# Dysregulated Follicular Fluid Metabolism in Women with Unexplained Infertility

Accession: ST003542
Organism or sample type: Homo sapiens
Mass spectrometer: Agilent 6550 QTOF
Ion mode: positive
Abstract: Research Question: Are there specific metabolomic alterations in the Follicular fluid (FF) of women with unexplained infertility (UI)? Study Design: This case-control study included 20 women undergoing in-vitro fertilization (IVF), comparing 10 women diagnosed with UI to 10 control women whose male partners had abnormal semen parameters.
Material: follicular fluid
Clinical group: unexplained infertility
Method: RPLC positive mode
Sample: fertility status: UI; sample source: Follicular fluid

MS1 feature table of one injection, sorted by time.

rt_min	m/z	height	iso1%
12.26	742.639	6.9e3	60
12.26	368.144	6.3e3	-
12.26	372.240	4.3e3	-
12.26	934.621	3.9e3	-
12.26	742.483	3.8e3	-
12.26	382.159	3.7e3	-
12.26	300.285	3.0e3	-
12.26	948.631	2.9e3	-
12.26	825.055	2.7e3	-
12.32	274.269	9.2e3	-
12.32	843.538	4.8e3	-
12.32	912.605	4.2e3	87
12.32	746.513	3.3e3	-
12.32	530.396	3.2e3	-
12.32	926.622	3.0e3	-
12.32	370.195	2.9e3	-
12.32	798.542	2.9e3	-
12.32	696.367	2.6e3	-
12.38	415.205	1.2e4	-
12.38	628.540	1.1e4	46
12.38	314.170	1.0e4	-
12.38	324.118	6.9e3	-
12.38	506.258	5.8e3	-
12.38	546.390	5.6e3	-
12.38	770.513	5.2e3	-
12.38	600.508	4.7e3	-
12.38	550.284	4.3e3	-
12.38	726.487	4.1e3	-
12.38	592.387	3.4e3	-
12.38	340.113	3.3e3	-
12.38	398.319	3.1e3	-
12.38	901.571	3.0e3	-
12.38	913.606	2.7e3	-
12.38	300.137	2.7e3	-
12.38	576.323	2.5e3	-
12.38	953.582	2.4e3	-
12.43	368.081	1.6e4	-
12.43	102.126	1.5e4	-
12.43	656.573	1.4e4	41
12.43	814.540	6.9e3	-
12.43	504.261	5.4e3	-
12.43	548.286	4.8e3	-
12.43	890.596	4.5e3	87
12.43	442.345	4.0e3	-
12.43	717.626	3.9e3	-
12.43	486.258	3.7e3	-
12.43	392.281	3.2e3	-
12.43	842.567	3.0e3	-
12.43	861.083	3.0e3	-
12.43	462.233	3.0e3	-
12.43	429.365	2.9e3	-
12.43	478.227	2.7e3	-
12.43	520.256	2.6e3	-
12.43	852.577	2.5e3	-
12.43	796.726	2.3e3	-
12.49	684.604	1.5e4	43
12.49	531.399	9.5e3	35
12.49	297.107	8.5e3	-
12.49	799.515	5.2e3	81
12.49	755.487	4.9e3	68
12.49	139.120	4.4e3	-
12.49	486.371	4.1e3	-
12.49	430.374	4.1e3	-
12.49	504.338	4.1e3	-
12.49	358.222	3.9e3	-
12.49	769.499	3.8e3	72
12.49	822.025	3.8e3	80
12.49	865.546	3.7e3	-
12.49	328.149	3.6e3	-
12.49	844.038	3.5e3	-
12.49	774.543	3.4e3	-
12.49	340.148	3.4e3	-
12.49	766.519	3.3e3	-
12.49	682.458	3.3e3	-
12.49	576.456	3.3e3	-
12.49	725.474	2.9e3	-
12.49	788.522	2.9e3	-
12.49	413.260	2.9e3	-
12.49	522.253	2.7e3	-
12.49	750.527	2.7e3	-
12.49	754.523	2.6e3	-
12.49	722.508	2.5e3	-
12.49	640.577	2.4e3	-
12.49	909.576	2.2e3	-
12.55	436.335	2.2e4	28
12.55	461.266	1.6e4	21
12.55	331.213	1.5e4	-
12.55	286.139	1.0e4	-
12.55	663.444	6.7e3	54
12.55	363.128	6.5e3	-
12.55	326.133	5.6e3	-
12.55	813.527	5.3e3	-
12.55	777.498	5.0e3	72
12.55	791.519	4.0e3	74
12.55	733.472	4.0e3	73
12.55	536.429	3.8e3	-
12.55	857.558	3.6e3	-
12.55	265.082	3.5e3	-
12.55	816.563	3.5e3	-
12.55	356.180	3.3e3	-
12.55	836.040	3.3e3	-
12.55	634.441	3.2e3	-
12.55	138.052	3.1e3	-
12.55	927.121	3.1e3	-
12.55	808.010	3.1e3	-
12.55	570.449	3.0e3	-
12.55	572.478	2.9e3	-
12.55	647.447	2.9e3	-
12.55	951.573	2.8e3	-
12.55	544.449	2.8e3	-
12.55	851.537	2.8e3	-
12.55	855.063	2.7e3	-
12.55	839.070	2.5e3	-
12.61	391.278	1.0e4	-
12.61	829.538	4.2e3	-
12.61	710.506	3.9e3	-
12.61	747.491	3.6e3	-
12.61	711.461	3.6e3	70
12.61	416.209	3.5e3	-
12.61	590.416	3.3e3	-
12.61	314.134	3.0e3	-
12.61	689.445	2.9e3	-
12.61	310.102	2.9e3	-
12.61	135.045	2.8e3	-
12.61	841.514	2.7e3	-
12.61	856.569	2.6e3	-
12.61	849.551	2.6e3	-
12.67	384.076	1.4e4	-
12.67	432.231	5.8e3	-
12.67	592.453	3.4e3	-
12.67	697.444	3.1e3	-
12.67	880.562	2.4e3	-
12.67	703.468	2.3e3	-
12.73	792.559	3.6e3	-
12.73	431.377	2.6e3	-
12.73	574.421	2.5e3	-
12.73	892.537	2.3e3	-
12.78	709.504	1.0e4	-
12.78	559.508	3.0e3	-
12.85	793.575	2.5e3	-
12.91	844.540	2.6e3	-
12.91	803.677	2.4e3	-
12.97	385.079	3.3e3	-
12.97	369.085	3.3e3	-
13.04	123.078	4.1e3	-
13.04	336.110	3.3e3	-
13.10	366.066	1.2e4	-
13.10	200.034	6.8e3	-
13.15	540.437	3.1e3	-
13.22	882.587	2.0e3	-
13.22	976.817	1.8e3	-
13.28	940.816	1.8e3	-
13.28	886.505	1.6e3	-
13.34	370.195	2.2e3	-
13.34	944.848	1.9e3	-
13.40	710.633	2.7e3	-
13.46	400.071	2.2e3	-
13.51	118.085	1.1e4	-
13.51	942.833	2.2e3	-
13.58	510.428	3.1e3	-
13.58	881.734	2.2e3	-
13.58	353.152	1.9e3	-
13.58	275.272	1.8e3	-
13.58	151.109	1.7e3	-
13.58	569.564	1.4e3	-
13.64	452.387	3.5e3	-
13.69	896.459	2.2e3	-
13.69	524.443	1.9e3	-
13.69	908.840	1.7e3	-
13.69	413.260	1.5e3	-
13.76	836.755	1.6e3	-
13.82	865.792	1.6e3	-
13.87	772.605	3.9e3	-
13.95	539.533	7.3e3	-
13.95	839.502	3.6e3	-
13.95	326.217	2.0e3	-
13.95	922.471	1.6e3	-
13.95	578.404	1.5e3	-
14.01	550.369	2.6e3	-
14.01	891.530	1.9e3	-
14.01	824.756	1.7e3	-
14.01	570.346	1.3e3	-
14.07	297.191	8.4e3	-
14.07	567.564	6.0e3	-
14.07	299.204	2.1e3	-
14.13	865.521	2.4e3	-
14.13	165.124	2.0e3	-
14.13	893.820	1.4e3	-
14.18	282.275	7.3e3	-
14.18	924.491	2.6e3	-
14.18	576.271	2.2e3	-
14.24	888.514	1.7e3	-
14.24	881.815	1.5e3	-
14.24	344.204	1.4e3	-
14.31	304.295	2.8e3	-
14.31	920.462	1.7e3	-
14.31	670.429	1.5e3	-
14.38	311.228	1.5e4	-
14.38	370.195	1.5e3	-
14.43	842.515	2.5e3	-
14.50	328.206	2.8e3	-
14.50	554.453	1.9e3	-
14.50	853.791	1.4e3	-
14.50	668.615	1.3e3	-
14.56	861.603	1.4e3	-
14.56	608.382	1.3e3	-
14.61	706.427	1.4e3	-
14.68	312.231	3.1e3	-
14.68	658.501	1.6e3	-
14.68	823.458	1.4e3	-
14.68	920.842	1.3e3	-
14.73	890.528	3.0e3	-
14.73	791.555	1.7e3	-
14.80	422.377	3.7e3	-
14.80	898.464	2.2e3	-
14.80	283.277	1.9e3	-
14.80	886.507	1.8e3	-
14.80	566.313	1.4e3	-
14.87	800.603	2.2e3	-
14.87	142.945	1.7e3	-
14.87	872.636	1.5e3	-
14.87	869.535	1.3e3	-
14.93	864.511	4.2e3	-
14.93	926.504	2.1e3	-
14.93	128.104	2.0e3	-
14.93	825.645	2.0e3	-
14.93	182.187	1.6e3	-
14.93	846.622	1.5e3	-
14.99	902.508	2.0e3	-
14.99	866.647	1.5e3	-
14.99	237.144	1.4e3	-
15.04	805.543	8.7e3	-
15.04	862.501	4.3e3	60
15.04	925.498	1.8e3	-
15.04	900.668	1.4e3	-
15.11	867.532	2.6e3	-
15.11	819.593	1.9e3	-
15.11	931.511	1.5e3	-
15.11	875.659	1.5e3	-
15.11	906.719	1.4e3	-
15.11	413.261	1.4e3	-
15.11	893.542	1.3e3	-
15.18	840.509	5.6e3	-
15.18	281.290	4.6e3	-
15.18	902.687	2.4e3	-
15.18	865.637	2.2e3	-
15.18	764.590	1.9e3	-
15.18	881.704	1.8e3	-
15.18	904.704	1.7e3	-
15.18	859.585	1.4e3	-
15.18	719.567	1.4e3	-
15.23	849.644	2.3e3	-
15.23	855.692	1.6e3	-
15.23	932.606	1.6e3	-
15.23	152.067	1.5e3	-
15.30	866.529	4.7e3	-
15.30	309.321	2.0e3	-
15.30	246.239	1.7e3	-
15.30	799.592	1.5e3	-
15.36	550.378	2.5e3	-
15.36	340.233	2.2e3	-
15.36	290.264	1.8e3	-
15.43	838.499	6.6e3	-
15.43	332.215	3.8e3	-
15.43	558.283	3.5e3	-
15.43	843.654	1.8e3	-
15.43	547.393	1.6e3	-
15.49	798.603	3.3e3	-
15.49	240.176	1.5e3	-
15.49	834.490	1.4e3	-
15.49	137.094	1.4e3	-
15.49	878.516	1.4e3	-
15.56	815.623	1.0e4	-
15.56	594.591	5.3e3	-
15.56	900.491	2.8e3	-
15.56	800.604	2.7e3	-
15.56	775.592	1.8e3	-
15.56	899.476	1.6e3	-
15.56	927.513	1.6e3	-
15.62	817.637	2.6e3	-
15.62	928.524	1.8e3	-
15.62	791.614	1.8e3	-
15.62	478.318	1.5e3	-
15.62	638.333	1.4e3	-
15.62	430.396	1.4e3	-
15.69	474.279	1.7e3	-
15.69	706.526	1.7e3	-
15.69	279.202	1.5e3	-
15.75	822.454	2.6e3	58
15.75	723.523	1.8e3	-
15.75	210.131	1.4e3	-
15.75	791.562	1.3e3	-
15.75	869.537	1.2e3	-
15.84	901.498	1.8e3	-
15.84	338.218	1.7e3	-
15.84	202.177	1.7e3	-
15.84	308.202	1.6e3	-
15.84	829.679	1.4e3	-
15.88	297.211	8.2e3	-
15.88	298.198	6.2e3	-
15.88	753.575	1.3e3	-
15.88	532.380	1.3e3	-
15.95	127.097	7.0e3	-
15.95	327.201	5.9e3	-
15.95	313.186	1.9e3	-
15.95	959.870	1.4e3	-
15.95	992.477	1.3e3	-
15.95	554.553	1.3e3	-
16.02	434.268	1.1e4	-
16.02	836.654	8.4e3	-
16.02	596.597	7.0e3	-
16.02	466.402	3.9e3	-
16.02	284.201	3.5e3	-
16.02	129.094	2.7e3	-
16.02	894.613	1.8e3	90
16.02	628.489	1.6e3	-
16.02	951.557	1.5e3	-
16.02	486.259	1.4e3	-
16.02	534.362	1.2e3	-
16.06	708.501	2.2e4	-
16.06	593.589	1.2e4	-
16.06	638.646	8.3e3	-
16.06	164.927	7.1e3	-
16.06	376.227	2.1e3	-
16.06	352.228	2.1e3	-
16.06	274.212	1.7e3	-
16.06	566.313	1.5e3	-
16.06	706.634	1.3e3	-
16.06	370.197	1.3e3	-
16.13	420.252	5.0e3	-
16.13	328.225	3.7e3	-
16.13	634.371	2.6e3	-
16.13	480.418	2.1e3	-
16.13	644.484	1.4e3	-
16.13	694.485	1.2e3	-
16.21	734.402	1.9e3	-
16.21	179.140	1.5e3	-
16.21	891.596	1.4e3	-
16.26	624.630	4.8e3	50
16.26	639.649	3.8e3	-
16.26	648.386	2.9e3	-
16.26	587.539	2.5e3	-
16.26	614.474	2.2e3	-
16.26	378.351	2.1e3	-
16.26	706.427	1.5e3	-
16.32	526.423	3.6e3	-
16.32	697.650	2.2e3	-
16.32	151.109	1.9e3	-
16.32	137.093	1.6e3	-
16.32	682.632	1.5e3	-
16.40	235.129	5.3e3	-
16.40	249.180	5.0e3	-
16.40	597.601	2.9e3	-
16.40	186.062	2.1e3	-
16.40	668.617	1.9e3	-
16.40	634.443	1.2e3	-
16.45	127.021	4.0e3	-
16.45	261.127	3.0e3	-
16.45	509.496	2.9e3	-
16.45	435.271	2.9e3	-
16.45	217.101	2.7e3	-
16.45	149.093	2.7e3	-
16.45	512.408	2.5e3	-
16.45	556.433	2.4e3	-
16.45	438.371	2.3e3	-
16.45	468.383	2.2e3	-
16.45	141.980	2.0e3	-
16.45	600.459	1.8e3	-
16.45	329.152	1.7e3	-
16.45	443.328	1.7e3	-
16.45	397.178	1.6e3	-
16.53	492.309	5.3e3	-
16.53	239.145	3.6e3	-
16.53	482.397	3.2e3	-
16.53	242.125	2.6e3	-
16.53	887.590	2.4e3	-
16.53	834.490	2.2e3	-
16.53	165.088	2.1e3	-
16.53	177.031	2.1e3	-
16.53	202.038	1.8e3	-
16.53	305.152	1.8e3	-
16.53	945.547	1.5e3	-
16.53	678.466	1.4e3	-
16.58	464.366	1.5e4	30
16.58	419.309	7.9e3	30
16.58	429.398	4.2e3	-
16.58	583.248	3.8e3	-
16.58	179.068	3.2e3	-
16.58	194.969	3.2e3	-
16.58	116.105	2.8e3	-
16.58	253.010	2.6e3	-
16.58	195.120	2.6e3	-
16.58	832.483	2.4e3	-
16.58	485.351	2.1e3	-
16.58	209.150	2.0e3	-
16.58	392.222	2.0e3	-
16.58	128.104	2.0e3	-
16.58	105.068	1.8e3	-
16.58	637.296	1.6e3	-
16.58	199.973	1.6e3	-
